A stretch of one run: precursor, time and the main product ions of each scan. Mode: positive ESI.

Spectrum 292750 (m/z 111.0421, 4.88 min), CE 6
MAJOR, above 20% of base peak: 111.042. MINOR, below 20%: 111.078.

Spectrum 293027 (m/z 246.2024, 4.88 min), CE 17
MAJOR, above 20% of base peak: 102.090, 246.203. MINOR, below 20%: 103.073, 103.092, 119.082, 123.114, 128.104, 129.088, 129.991, 132.075, 144.090, 146.058, 159.088, 188.068, 189.069.

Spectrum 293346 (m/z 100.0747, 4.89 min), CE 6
MAJOR, above 20% of base peak: 100.074. MINOR, below 20%: 100.045, 100.255.

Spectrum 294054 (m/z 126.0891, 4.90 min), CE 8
MAJOR, above 20% of base peak: 126.089. MINOR, below 20%: 108.037, 109.063, 109.085, 110.066, 111.038.

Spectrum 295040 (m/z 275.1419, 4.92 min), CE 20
MAJOR, above 20% of base peak: 275.142. MINOR, below 20%: 105.067, 115.035, 118.918, 131.079, 135.077, 140.030, 141.087, 151.108, 159.080, 159.966, 179.992, 214.001, 216.057, 217.154, 218.930, 231.144, 235.165.

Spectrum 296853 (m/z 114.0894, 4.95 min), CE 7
MAJOR, above 20% of base peak: 114.089. MINOR, below 20%: 113.109.

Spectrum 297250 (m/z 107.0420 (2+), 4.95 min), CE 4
MAJOR, above 20% of base peak: 105.067, 109.099. MINOR, below 20%: 108.791, 109.061.

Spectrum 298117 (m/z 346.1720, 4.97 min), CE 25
MAJOR, above 20% of base peak: 208.129. MINOR, below 20%: 102.090, 138.053, 151.071, 166.083, 177.089, 179.090, 180.098, 209.133, 246.130.

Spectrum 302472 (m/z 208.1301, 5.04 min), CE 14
MAJOR, above 20% of base peak: 180.098, 208.130. MINOR, below 20%: 111.041, 121.060, 122.057, 137.045, 138.053, 139.073, 150.049, 152.103, 164.068, 166.085, 166.097, 167.085, 173.130, 179.091, 181.101, 181.139.

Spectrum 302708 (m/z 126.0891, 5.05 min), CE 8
MAJOR, above 20% of base peak: 126.089. MINOR, below 20%: 106.066, 108.053, 108.077, 109.060, 111.040.

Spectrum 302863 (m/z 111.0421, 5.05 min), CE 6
MAJOR, above 20% of base peak: 111.042. MINOR, below 20%: 110.058, 111.078.

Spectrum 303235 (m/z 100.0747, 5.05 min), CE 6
MAJOR, above 20% of base peak: 100.074.

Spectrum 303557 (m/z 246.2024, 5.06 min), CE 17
MAJOR, above 20% of base peak: 102.090, 123.114, 246.202. MINOR, below 20%: 106.077, 129.085, 129.990, 130.027, 130.064, 136.114, 139.985, 144.077, 146.058, 146.114, 159.089, 160.082, 187.093, 188.067, 201.098.

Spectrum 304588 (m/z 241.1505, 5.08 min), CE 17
MAJOR, above 20% of base peak: 241.150. MINOR, below 20%: 105.029, 111.040, 111.077, 114.983, 123.075, 127.020, 128.104, 132.121, 138.051, 142.993, 144.099, 149.093, 151.112, 171.119, 180.989, 196.091, 197.113.

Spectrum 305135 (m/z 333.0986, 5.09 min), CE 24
MAJOR, above 20% of base peak: 230.042, 333.099. MINOR, below 20%: 110.065, 118.084, 124.111, 125.092, 142.119, 150.057, 158.922, 163.067, 176.024, 198.926, 210.037, 211.046, 216.936, 219.068, 231.045, 236.051.

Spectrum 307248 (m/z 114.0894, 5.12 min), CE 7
MAJOR, above 20% of base peak: 114.089. MINOR, below 20%: 113.020, 113.962, 114.131.

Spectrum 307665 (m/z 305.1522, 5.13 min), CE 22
MAJOR, above 20% of base peak: 305.151. MINOR, below 20%: 111.037, 113.060, 115.028, 123.113, 145.095, 160.059, 166.054, 170.078, 173.126, 175.113, 207.093, 208.095, 229.131, 229.189, 245.055, 247.125, 269.183.

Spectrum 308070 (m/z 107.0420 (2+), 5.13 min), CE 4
MAJOR, above 20% of base peak: 109.082, 109.101. MINOR, below 20%: 109.045.

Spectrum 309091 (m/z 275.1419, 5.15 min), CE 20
MAJOR, above 20% of base peak: 275.141. MINOR, below 20%: 110.103, 111.040, 113.057, 113.093, 117.067, 120.951, 131.083, 144.052, 146.057, 155.082, 158.970, 159.077, 161.083, 165.049, 165.088, 187.107, 235.160.

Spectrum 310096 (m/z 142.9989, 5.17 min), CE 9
MAJOR, above 20% of base peak: 100.109, 115.055, 126.088, 127.055, 127.090, 128.058. MINOR, below 20%: 102.009, 114.984, 116.057, 117.069, 117.091, 124.085, 141.062, 142.997.

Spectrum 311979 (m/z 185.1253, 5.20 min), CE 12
MAJOR, above 20% of base peak: 126.088. MINOR, below 20%: 100.073, 101.024, 107.046, 125.105, 127.020, 127.091, 128.022, 143.115, 185.126.

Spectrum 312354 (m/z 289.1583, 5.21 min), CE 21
MAJOR, above 20% of base peak: 289.157. MINOR, below 20%: 100.073, 107.083, 123.041, 123.076, 124.045, 139.072, 147.077, 156.004, 159.088, 163.068, 172.031, 172.934, 198.077, 213.111, 216.128, 253.157, 272.167.

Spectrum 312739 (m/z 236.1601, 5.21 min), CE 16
MAJOR, above 20% of base peak: 142.120, 208.129, 236.160. MINOR, below 20%: 111.041, 118.988, 119.046, 136.050, 137.054, 138.049, 138.961, 139.072, 152.108, 160.978, 166.082, 179.089, 180.099, 192.099, 209.132.

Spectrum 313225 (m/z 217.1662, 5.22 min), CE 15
MAJOR, above 20% of base peak: 160.109, 217.166. MINOR, below 20%: 102.089, 114.983, 116.992, 117.005, 118.987, 122.094, 125.092, 131.087, 134.094, 141.046, 145.086, 146.094, 158.093, 159.074, 171.114, 172.109.

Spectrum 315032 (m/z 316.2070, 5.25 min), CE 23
MAJOR, above 20% of base peak: 102.089, 123.114. MINOR, below 20%: 115.036, 128.103, 133.047, 159.060, 208.130, 316.208.

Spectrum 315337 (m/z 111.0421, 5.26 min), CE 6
MAJOR, above 20% of base peak: 111.042. MINOR, below 20%: 111.077.

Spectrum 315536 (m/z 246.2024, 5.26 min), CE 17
MAJOR, above 20% of base peak: 106.085, 146.115, 246.202. MINOR, below 20%: 102.087, 103.092, 107.087, 115.952, 123.112, 129.020, 130.064, 143.009, 159.089, 172.130, 187.092, 188.066, 189.048, 189.067, 229.115.

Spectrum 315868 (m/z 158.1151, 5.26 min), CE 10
MAJOR, above 20% of base peak: 158.114. MINOR, below 20%: 100.073, 101.022, 101.077, 102.012, 102.094, 103.050, 113.963, 114.989, 115.009, 115.052, 117.986, 131.083, 132.078, 141.066, 142.076, 143.086, 144.052.

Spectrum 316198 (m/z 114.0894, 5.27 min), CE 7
MAJOR, above 20% of base peak: 114.089. MINOR, below 20%: 113.030, 113.064, 114.064.

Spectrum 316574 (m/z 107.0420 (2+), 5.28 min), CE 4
MAJOR, above 20% of base peak: 109.082, 109.099. MINOR, below 20%: 108.601, 108.660, 109.063, 111.042.

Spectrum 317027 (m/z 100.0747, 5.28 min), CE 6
MAJOR, above 20% of base peak: 100.074. MINOR, below 20%: 100.021, 100.111, 100.122.

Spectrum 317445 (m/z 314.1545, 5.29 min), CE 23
MAJOR, above 20% of base peak: 100.037, 102.089, 123.115. MINOR, below 20%: 109.049, 109.097, 115.036, 128.105, 182.114, 195.133, 216.121.

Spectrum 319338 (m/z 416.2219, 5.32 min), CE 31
MAJOR, above 20% of base peak: 102.090, 115.037, 123.115, 159.062, 202.103, 216.120. MINOR, below 20%: 101.021, 109.100, 124.119, 145.045, 146.050, 176.090, 203.103, 217.124, 242.136, 278.852, 298.193, 351.085.

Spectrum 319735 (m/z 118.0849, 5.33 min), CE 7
MAJOR, above 20% of base peak: 118.084. MINOR, below 20%: 117.068, 118.062, 118.115, 118.152.

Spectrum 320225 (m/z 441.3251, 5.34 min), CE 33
MAJOR, above 20% of base peak: 102.090, 123.114. MINOR, below 20%: 103.092, 128.105, 140.141, 232.831, 277.151, 320.867.

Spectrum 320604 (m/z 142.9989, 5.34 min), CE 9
MAJOR, above 20% of base peak: 105.067, 107.080, 111.041, 117.039, 126.091, 127.051, 128.061, 129.062.

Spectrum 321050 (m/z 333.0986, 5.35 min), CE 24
MAJOR, above 20% of base peak: 230.042, 333.098. MINOR, below 20%: 115.038, 121.063, 123.117, 141.067, 142.082, 169.097, 175.033, 176.017, 224.166, 231.047, 232.895, 235.095, 238.958, 243.048, 259.083, 274.011.

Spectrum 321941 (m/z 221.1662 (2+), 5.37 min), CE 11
MAJOR, above 20% of base peak: 102.089, 123.115, 221.165, 258.165. MINOR, below 20%: 104.006, 106.034, 121.098, 123.076, 124.118, 133.096, 140.140, 149.019, 163.041, 180.105, 205.117, 223.132, 302.190, 380.274.

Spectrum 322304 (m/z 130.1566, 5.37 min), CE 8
MAJOR, above 20% of base peak: 130.156. MINOR, below 20%: 103.051, 112.964, 115.055.

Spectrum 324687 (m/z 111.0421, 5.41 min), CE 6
MAJOR, above 20% of base peak: 111.042. MINOR, below 20%: 110.110, 111.080.

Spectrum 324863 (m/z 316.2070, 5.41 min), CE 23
MAJOR, above 20% of base peak: 102.090, 115.036, 123.115, 159.062, 216.119, 316.206. MINOR, below 20%: 109.063, 116.108, 123.076, 124.117, 128.106, 160.068, 175.111, 176.088, 201.129, 208.130, 217.122, 253.091.

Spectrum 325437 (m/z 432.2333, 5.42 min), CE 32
MAJOR, above 20% of base peak: 105.068, 121.063. MINOR, below 20%: 101.020, 103.035, 106.073, 107.087, 109.096, 111.043, 123.113, 135.076, 138.903, 155.051, 241.043, 255.060, 256.060, 271.057, 272.060, 281.055.

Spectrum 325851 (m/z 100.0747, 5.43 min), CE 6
MAJOR, above 20% of base peak: 100.075. MINOR, below 20%: 100.036, 100.105.

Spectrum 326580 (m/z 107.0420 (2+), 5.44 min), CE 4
MAJOR, above 20% of base peak: 103.052, 109.060, 109.097. MINOR, below 20%: 105.067, 105.090.

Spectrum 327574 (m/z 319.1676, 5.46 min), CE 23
MAJOR, above 20% of base peak: 208.129, 218.125, 319.167. MINOR, below 20%: 101.048, 102.089, 103.091, 116.104, 117.042, 121.097, 137.055, 148.110, 149.059, 161.067, 177.095, 178.088, 201.049, 216.118, 217.125.

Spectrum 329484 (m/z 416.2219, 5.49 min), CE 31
MAJOR, above 20% of base peak: 102.090, 123.115, 159.062, 202.104, 216.119. MINOR, below 20%: 107.084, 115.035, 121.060, 127.051, 137.053, 138.905, 144.061, 145.046, 160.076, 176.088, 179.097, 215.110, 274.173.

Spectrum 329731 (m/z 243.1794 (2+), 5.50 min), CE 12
MAJOR, above 20% of base peak: 102.090, 123.114, 243.179, 302.192. MINOR, below 20%: 124.118, 127.024, 128.022, 128.104, 142.998, 184.166, 303.193, 424.300.

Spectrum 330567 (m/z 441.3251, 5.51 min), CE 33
MAJOR, above 20% of base peak: 102.089, 140.142. MINOR, below 20%: 101.058, 103.093, 109.062, 112.997, 123.114, 124.117, 128.104, 161.089, 184.166, 202.102, 218.076, 243.118, 258.163, 288.767, 321.035, 341.236.

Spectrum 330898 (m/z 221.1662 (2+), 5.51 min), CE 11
MAJOR, above 20% of base peak: 102.090, 123.115, 163.028, 221.167, 258.164. MINOR, below 20%: 103.092, 119.047, 121.095, 123.081, 128.105, 140.142, 149.019, 167.139, 178.073, 223.128, 301.205, 302.191, 380.272.

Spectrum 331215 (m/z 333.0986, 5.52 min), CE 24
MAJOR, above 20% of base peak: 230.041, 333.098. MINOR, below 20%: 109.049, 123.113, 133.092, 148.932, 151.074, 158.101, 210.036, 216.935, 219.064, 231.045, 239.073, 259.092, 259.165, 277.046, 291.971, 315.086.

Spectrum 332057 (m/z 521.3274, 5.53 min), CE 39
MAJOR, above 20% of base peak: 102.090. MINOR, below 20%: 103.093, 123.114, 128.105, 184.167, 302.190, 485.352, 486.354.

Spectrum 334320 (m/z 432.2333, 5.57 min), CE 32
MAJOR, above 20% of base peak: 105.068, 121.063. MINOR, below 20%: 106.072, 112.082, 117.052, 119.048, 119.082, 120.087, 129.049, 147.065, 151.104, 255.058, 271.055.

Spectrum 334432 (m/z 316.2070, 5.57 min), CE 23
MAJOR, above 20% of base peak: 102.089, 115.036, 159.063, 176.088, 216.119, 316.208. MINOR, below 20%: 107.083, 116.102, 123.114, 126.052, 145.065, 174.062, 194.078, 208.131, 211.087, 225.074, 239.074, 240.908.

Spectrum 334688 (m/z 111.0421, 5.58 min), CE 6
MAJOR, above 20% of base peak: 111.042. MINOR, below 20%: 110.056, 111.018, 111.078, 111.099.

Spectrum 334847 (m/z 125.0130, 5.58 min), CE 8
MAJOR, above 20% of base peak: 125.013. MINOR, below 20%: 100.995, 101.031, 109.038, 109.064.

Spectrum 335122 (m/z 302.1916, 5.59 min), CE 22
MAJOR, above 20% of base peak: 102.090, 123.114. MINOR, below 20%: 109.097, 111.113, 112.074, 112.110, 121.062, 124.117, 128.105, 133.098, 143.047, 145.046, 157.100, 163.069, 184.825, 201.049, 258.165, 302.189.

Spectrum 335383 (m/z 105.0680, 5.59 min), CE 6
MAJOR, above 20% of base peak: 105.068. MINOR, below 20%: 102.044, 103.052.

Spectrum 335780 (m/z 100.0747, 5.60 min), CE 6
MAJOR, above 20% of base peak: 100.074.

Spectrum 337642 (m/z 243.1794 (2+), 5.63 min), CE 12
MAJOR, above 20% of base peak: 102.090, 123.115, 243.180, 302.193. MINOR, below 20%: 103.091, 124.119, 127.008, 127.021, 128.106, 142.998, 184.167, 303.193, 424.298, 425.299.

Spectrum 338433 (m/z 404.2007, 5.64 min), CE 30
MAJOR, above 20% of base peak: 105.068, 121.063. MINOR, below 20%: 106.071, 111.042, 117.052, 119.048, 122.067, 129.053.

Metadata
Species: Homo sapiens
Mass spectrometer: Agilent 6550 QTOF
Clinical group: unexplained infertility
Method: RPLC positive mode
Material: follicular fluid
Sample: sample source: Follicular fluid; fertility status: UI
Project: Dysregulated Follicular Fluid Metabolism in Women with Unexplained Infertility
